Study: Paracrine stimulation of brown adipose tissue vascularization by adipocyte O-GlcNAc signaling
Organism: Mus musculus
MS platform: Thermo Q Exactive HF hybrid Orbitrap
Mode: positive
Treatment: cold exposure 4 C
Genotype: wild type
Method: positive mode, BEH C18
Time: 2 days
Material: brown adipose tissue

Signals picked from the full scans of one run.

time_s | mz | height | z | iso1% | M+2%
40 | 192.1231 | 2.6e6 | - | - | -
40 | 177.0871 | 2.1e6 | - | - | -
40 | 262.1031 | 1.6e6 | - | - | -
40 | 119.0834 | 1.6e6 | - | - | -
40 | 509.0893 | 1.5e6 | - | - | -
40 | 170.0424 | 8.5e5 | - | - | -
40 | 191.0663 | 8.2e5 | - | - | -
40 | 74.0237 | 7.9e5 | - | - | -
40 | 634.1032 | 7.4e5 | - | - | -
40 | 174.1126 | 5.4e5 | - | - | -
40 | 288.0745 | 3.8e5 | - | - | -
40 | 154.0588 | 2.0e6 | - | - | -
40 | 235.0924 | 1.9e6 | - | - | -
40 | 123.0546 | 1.7e6 | - | - | -
40 | 170.0327 | 1.6e6 | - | - | -
40 | 489.1147 | 1.4e6 | - | - | -
40 | 219.1704 | 1.1e6 | - | - | -
40 | 221.1133 | 7.3e5 | - | - | -
40 | 129.0659 | 6.4e5 | - | - | -
40 | 156.0267 | 5.2e5 | - | - | -
40 | 447.0676 | 4.6e5 | - | - | -
40 | 250.1528 | 4.3e5 | - | - | -
41 | 102.0914 | 3.8e6 | - | - | -
41 | 361.1651 | 2.0e6 | - | - | -
41 | 104.0707 | 1.9e6 | - | - | -
41 | 161.0922 | 1.7e6 | - | - | -
41 | 191.1027 | 1.7e6 | - | - | -
41 | 276.1187 | 8.5e5 | - | - | -
41 | 245.0608 | 6.4e5 | - | - | -
41 | 185.1160 | 4.2e5 | - | - | -
41 | 159.0514 | 4.0e5 | - | - | -
41 | 194.1032 | 3.7e5 | - | - | -
41 | 205.0820 | 4.5e6 | - | - | -
41 | 75.0441 | 4.1e6 | - | - | -
41 | 324.0588 | 4.0e6 | - | - | -
41 | 70.0652 | 3.8e6 | - | - | -
41 | 427.0950 | 3.8e6 | 1 | 11 | 9
41 | 173.0922 | 3.5e6 | - | - | -
41 | 175.1079 | 3.3e6 | - | - | -
41 | 144.1020 | 3.0e6 | - | - | -
41 | 187.1078 | 3.0e6 | - | - | -
41 | 93.0547 | 2.9e6 | - | - | -
41 | 321.2017 | 2.7e6 | - | - | -
41 | 203.1392 | 2.4e6 | - | - | -
41 | 385.1286 | 2.4e6 | - | - | -
41 | 176.1394 | 2.1e6 | - | - | -
41 | 170.0654 | 2.0e6 | - | - | -
41 | 189.1235 | 1.8e6 | - | - | -
41 | 186.1061 | 1.8e6 | - | - | -
41 | 144.0656 | 1.8e6 | - | - | -
41 | 188.1157 | 1.4e6 | - | - | -
41 | 146.0813 | 1.4e6 | - | - | -
41 | 268.1038 | 1.4e6 | - | - | -
41 | 355.1101 | 1.3e6 | - | - | -
41 | 131.0107 | 1.2e6 | - | - | -
41 | 223.1421 | 1.2e6 | - | - | -
41 | 124.0524 | 1.1e6 | - | - | -
41 | 263.0873 | 1.1e6 | - | - | -
41 | 219.0975 | 1.1e6 | - | - | -
41 | 138.0525 | 9.9e5 | - | - | -
41 | 449.0736 | 9.5e5 | - | - | -
41 | 282.1193 | 8.9e5 | - | - | -
41 | 233.1495 | 8.8e5 | - | - | -
41 | 168.0656 | 8.7e5 | - | - | -
41 | 85.0285 | 8.3e5 | - | - | -
41 | 252.0776 | 8.1e5 | - | - | -
41 | 226.1050 | 7.8e5 | - | - | -
41 | 457.1687 | 7.8e5 | - | - | -
41 | 284.0987 | 7.8e5 | - | - | -
41 | 201.0872 | 7.6e5 | - | - | -
41 | 233.1132 | 7.1e5 | - | - | -
41 | 128.0707 | 7.0e5 | - | - | -
41 | 222.0972 | 7.0e5 | - | - | -
41 | 375.2236 | 7.0e5 | - | - | -
41 | 118.0758 | 7.0e5 | - | - | -
41 | 274.1396 | 6.9e5 | - | - | -
41 | 380.1311 | 6.6e5 | - | - | -
41 | 268.0515 | 6.5e5 | - | - | -
41 | 241.0852 | 6.3e5 | - | - | -
41 | 205.1006 | 6.0e5 | - | - | -
41 | 215.0492 | 5.7e5 | - | - | -
41 | 361.2078 | 5.3e5 | - | - | -
41 | 254.0692 | 4.9e5 | - | - | -
41 | 272.1716 | 4.6e5 | - | - | -
41 | 234.0406 | 4.5e5 | - | - | -
41 | 224.0586 | 4.4e5 | - | - | -
41 | 326.0292 | 4.4e5 | - | - | -
41 | 270.0834 | 4.2e5 | - | - | -
41 | 194.0484 | 4.0e5 | - | - | -
41 | 247.0423 | 4.0e5 | - | - | -
41 | 216.6263 | 3.6e5 | - | - | -
41 | 276.1551 | 3.6e5 | - | - | -
42 | 169.0357 | 3.9e6 | - | - | -
42 | 212.0588 | 2.6e6 | - | - | -
42 | 138.0429 | 1.9e6 | - | - | -
42 | 158.1177 | 1.4e6 | - | - | -
42 | 213.1234 | 1.4e6 | - | - | -
42 | 245.0767 | 1.4e6 | - | - | -
42 | 194.1177 | 1.1e6 | - | - | -
42 | 241.1546 | 1.1e6 | - | - | -
42 | 174.1602 | 9.7e5 | - | - | -
42 | 239.1026 | 9.5e5 | - | - | -
42 | 148.0969 | 7.7e5 | - | - | -
42 | 252.1088 | 6.9e5 | - | - | -
42 | 219.1339 | 6.4e5 | - | - | -
42 | 273.0841 | 6.2e5 | - | - | -
42 | 247.1763 | 6.1e5 | - | - | -
42 | 246.1448 | 5.9e5 | - | - | -
42 | 267.0586 | 5.9e5 | - | - | -
42 | 270.1446 | 5.5e5 | - | - | -
42 | 276.1439 | 4.8e5 | - | - | -
42 | 250.0145 | 3.9e5 | - | - | -
42 | 189.9924 | 3.3e5 | - | - | -
42 | 243.1008 | 4.6e6 | 1 | 7 | 25
42 | 118.0888 | 2.2e6 | - | - | -
42 | 307.1220 | 2.1e6 | - | - | -
42 | 307.0436 | 1.7e6 | - | - | -
42 | 254.1246 | 1.2e6 | - | - | -
42 | 118.0898 | 9.3e5 | - | - | -
42 | 291.0698 | 8.3e5 | - | - | -
42 | 179.1286 | 4.3e5 | - | - | -
42 | 182.5217 | 3.7e5 | - | - | -
42 | 119.0352 | 3.2e5 | - | - | -
43 | 270.9806 | 2.5e6 | 1 | 7 | -
43 | 260.1967 | 7.8e5 | - | - | -
43 | 137.0429 | 6.6e5 | - | - | -
43 | 273.9888 | 4.1e5 | - | - | -
43 | 208.1333 | 4.1e5 | - | - | -
43 | 415.1570 | 4.0e5 | - | - | -
43 | 193.1316 | 3.9e5 | - | - | -
43 | 118.0919 | 3.7e5 | - | - | -
43 | 307.0956 | 2.2e6 | - | - | -
43 | 119.0492 | 2.1e6 | - | - | -
43 | 147.0442 | 1.9e6 | - | - | -
43 | 318.1194 | 1.5e6 | 1 | 18 | -
43 | 91.0543 | 1.0e6 | - | - | -
43 | 278.0551 | 8.0e5 | - | - | -
43 | 136.4981 | 6.5e5 | - | - | -
43 | 95.0492 | 6.4e5 | - | - | -
43 | 128.5118 | 5.9e5 | - | - | -
43 | 395.9951 | 5.9e5 | - | - | -
43 | 221.0955 | 4.8e5 | - | - | -
43 | 256.0161 | 4.7e5 | - | - | -
43 | 450.1622 | 4.6e5 | - | - | -
43 | 122.0965 | 3.6e5 | - | - | -
43 | 204.0633 | 3.3e5 | - | - | -
44 | 271.9883 | 1.0e6 | - | - | -
44 | 151.0579 | 7.2e5 | - | - | -
44 | 257.1471 | 6.6e5 | - | - | -
44 | 275.0729 | 5.8e5 | - | - | -
44 | 174.5356 | 5.4e5 | - | - | -
44 | 242.0273 | 4.5e5 | - | - | -
44 | 145.9662 | 4.4e5 | - | - | -
44 | 137.5171 | 4.2e5 | - | - | -
44 | 236.0180 | 3.4e5 | - | - | -
45 | 151.0617 | 4.9e6 | - | - | -
45 | 104.0529 | 4.5e6 | 1 | 5 | -
45 | 152.0542 | 4.1e6 | 1 | 5 | -
45 | 192.9795 | 3.0e6 | 1 | 5 | 32
45 | 239.0212 | 1.5e6 | - | - | -
45 | 150.0614 | 5.2e5 | - | - | -
45 | 112.0282 | 1.4e6 | - | - | -
45 | 184.0945 | 1.1e6 | - | - | -
45 | 209.0601 | 1.1e6 | - | - | -
45 | 120.0143 | 6.7e5 | - | - | -
45 | 177.9924 | 6.6e5 | - | - | -
45 | 154.0378 | 4.4e5 | - | - | -
45 | 269.0542 | 4.4e5 | - | - | -
45 | 172.0403 | 4.1e5 | - | - | -
45 | 196.9754 | 3.7e5 | - | - | -
45 | 241.0216 | 3.6e5 | - | - | -
45 | 286.0966 | 3.5e5 | - | - | -
46 | 191.9717 | 3.4e6 | 1 | 4 | -
46 | 175.0018 | 3.3e6 | 1 | 5 | 30
46 | 159.0279 | 2.5e6 | 1 | 5 | 26
46 | 200.0685 | 5.6e5 | - | - | -
46 | 295.0660 | 5.3e5 | - | - | -
46 | 121.0146 | 3.4e5 | - | - | -
46 | 163.0182 | 5.2e5 | - | - | -
47 | 73.0649 | 1.4e6 | - | - | -
47 | 184.9857 | 1.1e6 | - | - | -
47 | 97.9689 | 8.2e5 | - | - | -
47 | 143.9592 | 8.1e5 | - | - | -
47 | 98.9615 | 4.0e5 | - | - | -
47 | 145.9546 | 3.6e5 | - | - | -
48 | 210.9597 | 9.3e5 | - | - | -
48 | 348.0899 | 7.3e5 | 1 | 13 | -
48 | 125.9863 | 6.8e5 | - | - | -
48 | 364.0638 | 4.2e5 | - | - | -
48 | 186.9812 | 4.0e5 | - | - | -
48 | 125.0390 | 3.8e5 | - | - | -
48 | 110.0088 | 3.7e5 | - | - | -
48 | 140.9618 | 3.5e5 | - | - | -
48 | 326.1079 | 2.8e6 | 1 | 13 | -
48 | 290.0869 | 7.8e5 | 1 | 15 | -
48 | 308.0974 | 6.4e5 | 1 | 18 | -
49 | 182.9853 | 1.4e6 | - | - | -
49 | 274.0686 | 4.8e5 | - | - | -
50 | 260.0530 | 3.5e5 | - | - | -
50 | 141.9587 | 5.1e6 | 1 | 3 | -
50 | 128.9509 | 2.3e6 | 1 | 3 | -
50 | 113.9638 | 1.9e6 | - | - | -
50 | 114.9717 | 1.4e6 | - | - | -
50 | 159.9693 | 9.8e5 | - | - | -
50 | 310.1132 | 8.2e5 | 1 | 14 | -
50 | 178.0712 | 8.0e5 | 1 | 6 | -
50 | 170.9818 | 7.5e5 | - | - | -
50 | 190.9877 | 5.9e5 | - | - | -
50 | 116.9721 | 5.1e5 | - | - | -
50 | 139.9634 | 3.5e5 | - | - | -
51 | 126.9716 | 1.2e6 | - | - | -
51 | 98.9843 | 1.1e6 | - | - | -
51 | 96.9611 | 1.1e6 | - | - | -
51 | 142.9666 | 1.0e6 | - | - | -
51 | 149.9612 | 6.6e5 | - | - | -
51 | 158.9615 | 6.1e5 | - | - | -
51 | 131.9506 | 4.5e5 | - | - | -
51 | 241.0490 | 3.6e5 | - | - | -
52 | 84.9598 | 8.4e5 | - | - | -
52 | 133.0319 | 4.5e6 | - | - | -
52 | 160.1334 | 3.2e6 | 1 | 9 | -
52 | 248.1129 | 7.8e5 | 1 | 10 | -
52 | 255.0646 | 5.5e5 | - | - | -
52 | 312.0860 | 3.8e5 | - | - | -
53 | 224.9486 | 1.0e6 | - | - | -
53 | 193.9303 | 9.2e5 | - | - | -
53 | 277.1030 | 5.5e5 | - | - | -
53 | 238.9276 | 4.9e5 | - | - | -
53 | 238.0381 | 3.8e5 | - | - | -
53 | 215.9482 | 3.7e5 | - | - | -
53 | 201.9327 | 3.2e5 | - | - | -
53 | 89.0234 | 9.8e5 | - | - | -
53 | 233.9458 | 7.7e5 | - | - | -
53 | 335.0737 | 4.2e5 | - | - | -
53 | 219.0977 | 3.8e5 | - | - | -
53 | 286.9249 | 3.8e5 | - | - | -
54 | 275.0526 | 3.2e6 | 1 | 8 | -
54 | 157.0109 | 3.1e6 | 1 | 5 | 4
54 | 283.0189 | 2.9e6 | 1 | 7 | -
54 | 298.9928 | 1.4e6 | 1 | 10 | 9
54 | 198.0433 | 8.6e5 | - | - | -
54 | 383.8940 | 6.2e5 | - | - | -
54 | 191.0317 | 5.0e5 | - | - | -
54 | 285.9171 | 4.9e5 | - | - | -
54 | 321.9616 | 4.4e5 | - | - | -
54 | 204.1233 | 3.2e6 | - | - | -
54 | 368.0410 | 2.8e6 | 1 | 9 | 4
54 | 120.9663 | 1.2e6 | - | - | -
54 | 303.0474 | 9.8e5 | 1 | 8 | -
54 | 106.0500 | 5.4e5 | - | - | -
54 | 135.0290 | 4.9e5 | - | - | -
54 | 481.8715 | 4.8e5 | - | - | -
54 | 543.0497 | 4.1e5 | - | - | -
55 | 521.0675 | 3.8e6 | 1 | 14 | 3
55 | 219.0054 | 2.5e6 | 1 | 8 | -
55 | 237.0160 | 2.4e6 | 1 | 7 | -
55 | 192.0869 | 2.2e6 | 1 | 7 | -
55 | 273.0369 | 2.1e6 | 1 | 8 | -
55 | 445.8265 | 1.7e6 | 1 | 38 | -
55 | 89.0234 | 1.7e6 | - | - | -
55 | 338.0304 | 1.0e6 | - | - | -
55 | 359.0138 | 9.1e5 | - | - | -
55 | 140.9949 | 8.6e5 | - | - | -
55 | 233.0058 | 8.4e5 | - | - | -
55 | 641.7805 | 6.1e5 | - | - | -
55 | 116.9949 | 5.9e5 | - | - | -
55 | 533.0677 | 5.7e5 | - | - | -
55 | 99.9884 | 5.5e5 | - | - | -
55 | 341.0032 | 4.2e5 | - | - | -
55 | 255.0265 | 4.0e5 | - | - | -
55 | 416.8730 | 4.0e5 | - | - | -
55 | 141.0548 | 3.8e5 | - | - | -
55 | 72.0809 | 3.2e6 | - | - | -
55 | 503.0569 | 1.3e6 | 1 | 15 | -
55 | 138.0493 | 1.2e6 | - | - | -
55 | 378.1159 | 8.2e5 | 1 | 17 | -
55 | 543.8042 | 4.8e5 | - | - | -
55 | 510.9111 | 4.3e5 | - | - | -
56 | 509.9030 | 7.1e5 | - | - | -
56 | 247.0578 | 2.5e6 | - | - | -
56 | 212.0589 | 1.0e6 | 1 | 6 | -
56 | 145.0497 | 8.4e5 | - | - | -
56 | 118.0500 | 7.0e5 | - | - | -
56 | 410.0881 | 5.9e5 | - | - | -
56 | 348.8571 | 5.7e5 | - | - | -
56 | 442.1111 | 3.8e5 | 1 | 18 | -
57 | 326.1080 | 1.2e6 | 1 | 12 | -
57 | 173.0212 | 8.6e5 | - | - | -
57 | 97.0286 | 8.3e5 | - | - | -
57 | 347.8493 | 5.8e5 | - | - | -
57 | 257.2476 | 4.7e5 | - | - | -
57 | 281.8987 | 4.3e5 | - | - | -
57 | 231.0266 | 4.2e5 | - | - | -
57 | 136.0619 | 3.8e5 | - | - | -
57 | 267.8831 | 3.5e5 | - | - | -
57 | 76.0394 | 3.4e5 | - | - | -
57 | 250.8803 | 3.4e5 | - | - | -
57 | 308.0974 | 3.4e5 | - | - | -
57 | 291.9068 | 3.2e5 | - | - | -
58 | 324.0590 | 2.8e6 | 1 | 9 | -
58 | 383.0850 | 1.7e6 | 1 | 15 | -
58 | 215.9118 | 6.0e5 | - | - | -
58 | 189.0872 | 5.6e5 | - | - | -
58 | 290.0870 | 4.3e5 | - | - | -
58 | 158.1177 | 3.8e5 | - | - | -
58 | 176.1283 | 3.7e5 | - | - | -
58 | 229.9274 | 1.0e6 | - | - | -
58 | 112.0507 | 5.3e5 | - | - | -
59 | 185.0308 | 8.7e5 | - | - | -
59 | 284.0529 | 7.8e5 | - | - | -
59 | 302.0635 | 6.8e5 | - | - | -
59 | 221.0592 | 3.3e5 | - | - | -
59 | 163.9768 | 1.2e6 | - | - | -
59 | 224.1283 | 1.1e6 | 1 | 14 | -
59 | 241.9274 | 6.4e5 | - | - | -
59 | 305.0471 | 4.3e5 | - | - | -
59 | 335.0638 | 3.8e5 | - | - | -
59 | 353.0743 | 3.7e5 | - | - | -
59 | 131.9506 | 3.5e5 | - | - | -
60 | 189.9561 | 9.6e5 | - | - | -
60 | 332.5618 | 9.3e5 | 2 | 22 | -
60 | 190.9639 | 9.2e5 | - | - | -
60 | 397.0755 | 8.9e5 | 1 | 12 | -
60 | 339.9041 | 7.4e5 | - | - | -
60 | 242.9352 | 6.0e5 | - | - | -
60 | 235.0228 | 3.6e5 | - | - | -
60 | 259.0938 | 1.7e6 | 1 | 15 | -
60 | 273.0843 | 1.1e6 | 1 | 11 | -
60 | 331.9589 | 7.8e5 | - | - | -
60 | 174.9916 | 7.1e5 | - | - | -
60 | 207.9667 | 6.3e5 | - | - | -
60 | 205.9874 | 4.6e5 | - | - | -
60 | 226.9629 | 3.9e5 | - | - | -
60 | 221.9823 | 3.9e5 | - | - | -
61 | 233.9822 | 1.8e6 | - | - | -
61 | 286.0968 | 1.2e6 | 1 | 13 | -
61 | 159.0279 | 6.3e5 | - | - | -
61 | 318.1196 | 6.0e5 | - | - | -
61 | 205.0289 | 3.4e5 | - | - | -
61 | 180.9352 | 3.2e5 | - | - | -
62 | 262.1649 | 4.0e6 | 1 | 13 | -
62 | 148.0429 | 2.9e6 | 1 | 6 | 5
62 | 73.0649 | 1.4e6 | - | - | -
62 | 85.0285 | 7.2e5 | - | - | -
62 | 155.0105 | 6.6e5 | - | - | -
62 | 182.1038 | 3.3e5 | - | - | -
63 | 262.1286 | 2.6e6 | 1 | 13 | -
63 | 131.0341 | 1.5e6 | 1 | 6 | -
63 | 87.0442 | 1.5e6 | - | - | -
63 | 102.1279 | 7.9e5 | - | - | -
63 | 171.0266 | 3.7e5 | - | - | -
64 | 166.0535 | 2.0e6 | 1 | 5 | 4
64 | 344.0910 | 4.4e5 | 1 | 11 | -
64 | 154.0379 | 4.2e5 | - | - | -
65 | 118.0864 | 3.8e6 | - | - | -
65 | 208.0641 | 5.0e5 | 1 | 7 | -
66 | 87.0442 | 1.7e6 | - | - | -
66 | 165.0548 | 1.6e6 | - | - | -
67 | 73.0649 | 1.2e6 | - | - | -
67 | 290.1346 | 4.8e5 | 1 | 13 | -
68 | 172.9567 | 5.4e5 | - | - | -
68 | 113.0347 | 4.3e6 | 1 | 4 | -
68 | 130.0500 | 1.8e6 | - | - | -
69 | 136.0759 | 2.8e6 | - | - | -
69 | 245.0769 | 1.3e6 | 1 | 9 | -
69 | 131.9300 | 8.6e5 | - | - | -
69 | 194.1179 | 5.0e5 | - | - | -
70 | 267.0588 | 3.5e5 | 1 | 9 | -
70 | 87.0442 | 2.6e6 | 1 | 5 | -
70 | 84.0445 | 5.6e5 | - | - | -
70 | 204.0634 | 5.0e5 | 1 | 9 | -
71 | 165.0549 | 4.5e6 | 1 | 9 | -
71 | 136.0759 | 3.6e6 | 1 | 9 | -
71 | 132.1020 | 2.8e6 | - | - | -
71 | 123.0443 | 1.2e6 | 1 | 8 | -
71 | 147.0443 | 7.0e5 | 1 | 9 | -
71 | 74.0602 | 3.6e5 | - | - | -
71 | 91.0544 | 3.2e5 | - | - | -
71 | 248.1494 | 1.8e6 | 1 | 12 | -
71 | 119.0493 | 6.2e5 | 1 | 8 | 10
72 | 128.9510 | 1.6e6 | 1 | 3 | -
72 | 162.0763 | 3.9e5 | - | - | -
73 | 86.0965 | 4.2e6 | - | - | -
73 | 73.0649 | 1.4e6 | - | - | -
73 | 278.5726 | 8.8e5 | - | - | -
73 | 283.2631 | 3.9e5 | 1 | 28 | -
74 | 348.0704 | 1.6e6 | 1 | 11 | -
74 | 76.7695 | 1.3e6 | - | - | -
74 | 334.0430 | 7.9e5 | 2 | 21 | -
74 | 308.5871 | 7.8e5 | - | - | -
74 | 351.5274 | 7.3e5 | 2 | 22 | -
74 | 311.5440 | 6.4e5 | 2 | 23 | -
74 | 326.0567 | 6.0e5 | 2 | 27 | -
74 | 97.0286 | 4.3e5 | - | - | -
74 | 382.5276 | 3.5e5 | - | - | -
74 | 76.8947 | 3.4e5 | - | - | -
74 | 325.0431 | 4.5e6 | 1 | 9 | -
74 | 113.9639 | 1.2e6 | - | - | -
74 | 469.1019 | 1.0e6 | - | - | -
74 | 126.9717 | 9.1e5 | - | - | -
